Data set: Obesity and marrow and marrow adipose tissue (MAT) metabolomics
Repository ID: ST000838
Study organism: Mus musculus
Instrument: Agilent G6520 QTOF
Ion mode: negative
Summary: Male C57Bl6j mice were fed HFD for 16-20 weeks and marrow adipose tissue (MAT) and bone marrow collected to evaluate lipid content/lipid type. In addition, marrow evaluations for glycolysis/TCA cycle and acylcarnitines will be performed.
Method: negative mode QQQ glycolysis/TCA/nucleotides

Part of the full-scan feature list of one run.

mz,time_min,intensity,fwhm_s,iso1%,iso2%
561.415,11.46,8.1e2,63,-,-
515.375,11.48,1.3e3,46,-,-
577.480,11.48,1.1e3,29,-,-
662.748,11.48,8.5e2,21,-,-
474.366,11.49,1.1e3,10,-,-
459.348,11.49,9.9e2,20,42,-
503.411,11.54,2.1e3,69,-,-
172.958,11.54,1.3e3,65,-,-
477.393,11.56,1.4e3,36,44,-
509.385,11.56,1.3e3,25,-,-
189.041,11.56,1.2e3,28,-,-
207.068,11.56,1.1e3,15,-,-
529.426,11.56,1.1e3,30,-,-
222.161,11.59,1.1e3,8,-,-
533.386,11.59,9.0e2,43,36,-
518.778,11.59,8.2e2,11,-,-
574.456,11.64,1.9e3,15,-,-
565.447,11.64,1.4e3,71,-,-
595.482,11.64,1.0e3,7,-,-
450.896,11.64,8.1e2,12,-,-
489.358,11.66,2.1e3,61,30,-
131.083,11.66,2.0e3,36,-,-
467.358,11.68,2.0e3,8,-,-
256.852,11.68,1.4e3,31,-,-
305.025,11.68,9.0e2,24,-,-
232.923,11.68,8.7e2,43,-,-
280.621,11.69,1.4e3,15,42,-
917.482,11.71,9.3e2,13,99,-
223.020,11.73,9.5e2,24,-,-
283.944,11.74,8.1e2,12,-,-
545.421,11.82,1.3e3,20,-,-
286.896,11.84,8.7e2,13,-,-
461.349,11.87,9.1e2,7,-,-
487.329,11.87,9.1e2,6,-,-
495.407,11.89,1.3e3,6,-,-
461.334,11.89,9.4e2,17,-,-
453.391,11.91,1.0e3,7,29,-
238.885,11.91,8.1e2,11,-,-
467.366,11.92,2.5e3,16,-,-
132.030,11.94,2.0e3,13,-,-
559.399,11.94,1.8e3,40,39,-
451.373,11.94,1.6e3,42,-,-
268.207,11.94,8.9e2,14,-,-
471.345,11.94,8.6e2,11,-,-
523.437,11.94,8.6e2,19,-,-
503.406,11.94,8.0e2,22,-,-
222.160,11.94,7.9e2,18,-,-
203.057,11.96,2.4e3,26,-,-
433.331,11.96,1.6e3,32,-,-
435.348,11.96,1.1e3,13,-,-
204.971,11.96,1.0e3,12,-,-
469.338,11.96,1.0e3,14,-,-
205.054,11.96,8.8e2,25,-,-
576.470,12.01,9.0e2,20,-,-
471.349,12.02,9.6e2,19,-,-
303.231,12.02,7.9e2,11,-,-
431.317,12.04,1.7e3,16,42,-
227.101,12.04,8.7e2,8,-,-
437.343,12.06,9.1e2,8,-,-
226.067,12.07,9.6e2,12,-,-
444.320,12.09,9.7e2,25,-,-
449.133,12.11,9.7e2,17,-,-
253.041,12.11,9.6e2,17,-,-
250.033,12.12,1.9e3,10,-,-
509.386,12.19,1.6e3,26,39,-
285.943,12.19,1.2e3,15,-,-
341.906,12.19,8.5e2,16,-,-
227.984,12.21,1.8e3,15,-,-
469.362,12.21,1.3e3,10,-,-
399.329,12.21,1.3e3,19,-,-
475.374,12.21,8.1e2,11,35,-
337.064,12.22,2.5e3,10,-,-
483.370,12.22,1.7e3,34,32,-
206.002,12.22,1.7e3,15,-,-
437.350,12.22,1.3e3,12,-,-
608.022,12.22,1.3e3,8,-,-
550.064,12.22,1.2e3,10,-,-
228.047,12.22,1.1e3,14,-,-
435.342,12.22,1.1e3,12,38,-
439.354,12.22,1.1e3,12,-,-
533.386,12.22,8.8e2,39,-,-
343.901,12.22,8.8e2,23,-,-
490.360,12.22,8.2e2,36,-,-
359.046,12.24,3.3e3,10,-,-
443.318,12.24,2.2e3,45,-,-
474.963,12.24,1.6e3,15,-,-
260.024,12.24,1.1e3,17,-,-
520.412,12.24,9.5e2,36,-,-
528.083,12.24,8.9e2,9,-,-
417.004,12.26,2.7e3,10,-,-
250.031,12.26,2.5e3,19,-,-
476.960,12.26,1.1e3,13,-,-
487.307,12.26,1.0e3,15,-,-
419.002,12.26,9.2e2,9,-,-
473.361,12.26,8.2e2,12,-,-
345.087,12.26,7.9e2,24,-,-
247.039,12.27,2.2e3,72,-,-
283.946,12.27,2.1e3,14,-,-
341.902,12.29,8.8e2,11,-,-
437.342,12.31,1.2e3,8,-,-
